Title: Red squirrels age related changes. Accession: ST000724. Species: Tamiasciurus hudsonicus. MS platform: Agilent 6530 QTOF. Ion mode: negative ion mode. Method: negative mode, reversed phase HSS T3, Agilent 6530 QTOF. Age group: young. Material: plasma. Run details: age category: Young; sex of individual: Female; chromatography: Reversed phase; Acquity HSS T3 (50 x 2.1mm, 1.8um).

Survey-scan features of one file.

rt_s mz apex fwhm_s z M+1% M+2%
1512 834.544 2.0e3 5 - - -
1512 780.555 2.6e3 5 1 55 19
1513 600.513 7.4e3 4 1 40 37
1513 844.570 1.8e3 4 - - -
1513 794.565 2.5e3 6 1 48 -
1513 917.542 1.8e3 17 1 45 -
1513 922.582 1.6e3 4 1 50 -
1514 966.565 2.7e3 11 - - -
1514 960.549 1.5e3 8 1 44 -
1514 670.566 1.2e3 4 - - -
1514 834.532 2.4e3 10 - - -
1514 870.581 1.6e3 6 1 82 65
1514 890.547 1.3e3 11 - - -
1514 826.588 1.2e3 6 1 53 -
1515 792.555 5.2e3 5 1 51 -
1515 764.578 2.2e3 5 1 53 -
1515 147.927 2.0e3 10 - - -
1515 948.589 1.6e3 4 - - -
1515 325.184 1.4e3 17 - - -
1515 103.938 1.4e3 10 - - -
1515 888.562 3.4e3 13 1 50 -
1515 788.583 1.4e3 6 1 55 -
1515 161.045 1.2e3 12 - - -
1516 756.557 1.4e3 6 1 51 -
1517 860.542 1.5e3 10 - - -
1517 85.947 1.4e3 19 - - -
1517 730.541 3.2e3 4 1 49 15
1517 802.586 2.8e3 9 - - -
1517 770.567 2.8e3 5 1 39 -
1517 115.956 1.8e3 16 - - -
1518 886.571 5.9e3 8 - - -
1518 808.564 4.1e3 6 1 47 53
1518 218.954 3.1e3 17 - - -
1518 769.556 2.8e3 6 - - -
1518 509.293 1.2e3 3 - - -
1518 131.046 1.2e3 6 - - -
1519 859.573 2.4e3 4 - - -
1519 171.944 1.8e3 13 - - -
1519 904.535 1.3e3 10 1 60 -
1519 954.561 1.3e3 7 1 69 -
1520 231.931 3.7e3 18 - - -
1520 362.946 3.2e3 9 1 33 -
1520 203.972 2.3e3 17 - - -
1520 242.944 1.2e3 16 - - -
1520 833.531 3.6e3 6 - - -
1520 597.305 2.7e3 29 - - -
1520 102.942 1.8e3 12 - - -
1520 164.920 1.6e3 5 - - -
1520 864.615 1.4e3 6 1 59 -
1521 348.955 1.6e3 4 - - -
1521 967.569 1.4e3 12 - - -
1521 956.540 1.3e3 10 1 44 39
1522 698.594 1.9e3 6 1 58 -
1522 910.524 1.4e3 4 - - -
1522 428.187 1.1e3 9 - - -
1522 842.537 4.6e3 5 1 49 -
1522 868.607 3.0e3 6 1 49 -
1522 153.868 1.7e3 6 - - -
1522 688.564 1.7e3 4 1 46 43
1522 863.577 1.2e3 6 - - -
1523 174.954 4.6e3 44 - - -
1523 780.565 3.1e3 5 1 43 42
1523 915.566 1.4e3 16 - - -
1524 992.582 2.7e3 14 1 57 32
1524 675.476 2.0e3 5 1 55 48
1524 862.561 1.8e3 8 - - -
1524 842.653 1.2e3 3 - - -
1525 914.567 2.4e3 16 - - -
1525 685.506 2.2e3 4 1 53 -
1525 888.666 1.6e3 4 1 56 -
1525 986.565 1.4e3 7 1 54 -
1525 871.607 3.8e3 8 - - -
1525 715.574 3.5e3 5 1 48 -
1525 134.864 1.6e3 4 - - -
1526 833.521 3.7e3 8 - - -
1526 159.947 2.7e3 12 - - -
1526 942.556 2.4e3 13 1 85 33
1526 889.582 1.2e3 3 - - -
1526 702.545 7.3e3 5 1 49 13
1526 859.582 3.9e3 5 - - -
1526 171.943 1.7e3 3 - - -
1526 795.593 1.6e3 6 - - -
1527 840.608 2.0e3 8 - - -
1527 870.581 3.0e3 6 - - -
1527 636.555 2.7e3 5 1 50 -
1527 794.578 2.1e3 3 - - -
1527 966.552 1.2e3 6 1 64 -
1528 948.594 3.7e3 6 1 66 26
1528 661.505 3.6e3 6 1 49 13
1528 838.596 5.4e3 6 1 47 -
1528 626.526 1.4e3 6 1 64 -
1529 651.477 7.1e3 6 1 47 43
1529 860.551 2.0e3 9 - - -
1530 833.512 3.1e3 4 - - -
1530 886.545 2.7e3 14 - - -
1530 850.473 4.4e3 5 1 63 23
1530 869.446 1.2e3 5 1 85 80
1531 936.588 1.8e3 6 - - -
1531 923.503 1.7e3 6 - - -
1531 868.607 6.7e3 6 1 57 27
1531 173.958 3.7e3 6 - - -
1531 954.528 1.2e3 5 1 53 -
1532 864.591 1.9e3 4 - - -
1532 164.920 1.3e3 5 - - -
1533 874.579 3.9e3 5 1 56 22
1533 796.562 3.5e3 4 1 40 36
1533 415.226 2.0e3 48 - - -
1533 838.620 2.0e3 5 1 55 -
1533 804.601 1.4e3 7 - - -
1534 814.600 3.1e3 7 1 55 -
1534 833.524 2.7e3 4 - - -
1534 932.602 1.5e3 3 1 57 36
1535 826.472 4.7e3 5 1 54 26
1535 836.626 3.7e3 4 1 50 -
1535 339.200 2.9e3 74 - - -
1535 847.634 2.1e3 4 - - -
1535 676.564 1.3e3 7 1 41 47
1535 900.525 1.3e3 3 - - -
1535 862.529 3.5e3 6 1 51 -
1535 930.540 2.0e3 7 1 61 -
1535 902.562 1.6e3 7 1 55 -
1535 880.488 1.3e3 4 - - -
1536 784.505 2.6e3 6 1 56 47
1536 835.577 2.1e3 5 - - -
1536 860.539 1.5e3 16 - - -
1536 912.591 5.3e3 6 1 55 31
1536 883.604 1.4e3 5 - - -
1536 740.531 1.2e3 4 1 42 -
1537 884.602 1.6e3 7 - - -
1537 980.580 1.5e3 6 1 61 -
1537 164.918 1.3e3 4 - - -
1537 854.580 1.2e3 8 - - -
1538 924.592 3.3e3 4 - - -
1538 121.905 1.9e3 12 - - -
1538 848.585 1.4e3 4 - - -
1538 992.572 1.3e3 4 1 67 -
1539 173.927 7.5e3 9 - - -
1539 119.908 6.9e3 16 - - -
1539 155.865 2.0e3 12 - - -
1539 102.943 2.0e3 7 - - -
1539 348.950 1.2e3 5 - - -
1539 614.528 5.2e3 5 1 38 46
1539 908.598 3.8e3 4 1 53 21
1539 615.530 2.5e3 5 - - -
1539 710.503 2.0e3 4 1 60 -
1539 898.577 1.8e3 5 - - -
1539 976.581 1.5e3 4 1 57 -
1539 219.953 1.2e3 6 - - -
1540 888.555 2.2e3 10 - - -
1540 862.555 1.1e3 15 - - -
1541 820.549 7.1e3 5 1 52 -
1541 624.557 5.0e3 5 1 52 15
1541 829.641 1.8e3 6 - - -
1541 810.523 1.3e3 5 1 59 61
1541 886.560 1.3e3 11 - - -
1541 890.566 2.9e3 17 - - -
1542 962.563 1.3e3 16 1 57 -
1542 925.516 1.3e3 2 - - -
1542 103.938 1.3e3 4 - - -
1542 171.945 1.4e3 17 - - -
1543 852.486 3.2e3 6 1 62 26
1543 885.561 2.8e3 17 - - -
1543 918.554 3.8e3 13 1 66 31
1543 990.753 2.7e3 6 1 66 24
1544 616.463 1.9e3 8 - - -
1544 904.543 1.5e3 11 1 63 -
1544 882.618 2.8e3 8 - - -
1544 714.546 2.1e3 5 1 53 49
1544 883.606 1.5e3 4 - - -
1545 812.530 1.6e3 5 - - -
1545 794.568 1.6e3 5 1 49 -
1546 509.289 1.7e3 33 - - -
1546 884.602 1.7e3 11 - - -
1546 137.898 1.3e3 6 - - -
1546 828.487 7.4e3 5 1 59 22
1546 847.463 2.9e3 5 1 63 51
1546 811.485 1.6e3 4 - - -
1546 767.604 1.6e3 5 1 50 -
1546 844.494 1.5e3 4 1 66 29
1548 902.588 2.5e3 13 - - -
1548 859.537 2.9e3 18 - - -
1549 864.535 2.3e3 6 1 51 -
1549 786.521 2.1e3 6 1 49 48
1549 701.493 1.8e3 5 - - -
1549 711.521 1.2e3 5 - - -
1550 968.581 3.0e3 16 - - -
1550 846.624 1.6e3 10 1 75 -
1550 883.529 1.2e3 13 - - -
1550 923.646 2.7e3 6 1 55 21
1551 845.631 2.4e3 6 - - -
1551 991.633 1.3e3 5 - - -
1551 913.614 1.2e3 5 - - -
1551 969.584 1.6e3 15 1 53 25
1551 891.570 1.5e3 11 1 88 38
1551 958.557 1.2e3 11 - - -
1552 778.575 2.3e3 7 1 50 24
1552 428.188 1.3e3 22 - - -
1553 830.595 2.5e3 40 - - -
1554 164.919 1.8e3 5 - - -
1554 102.942 2.6e3 5 - - -
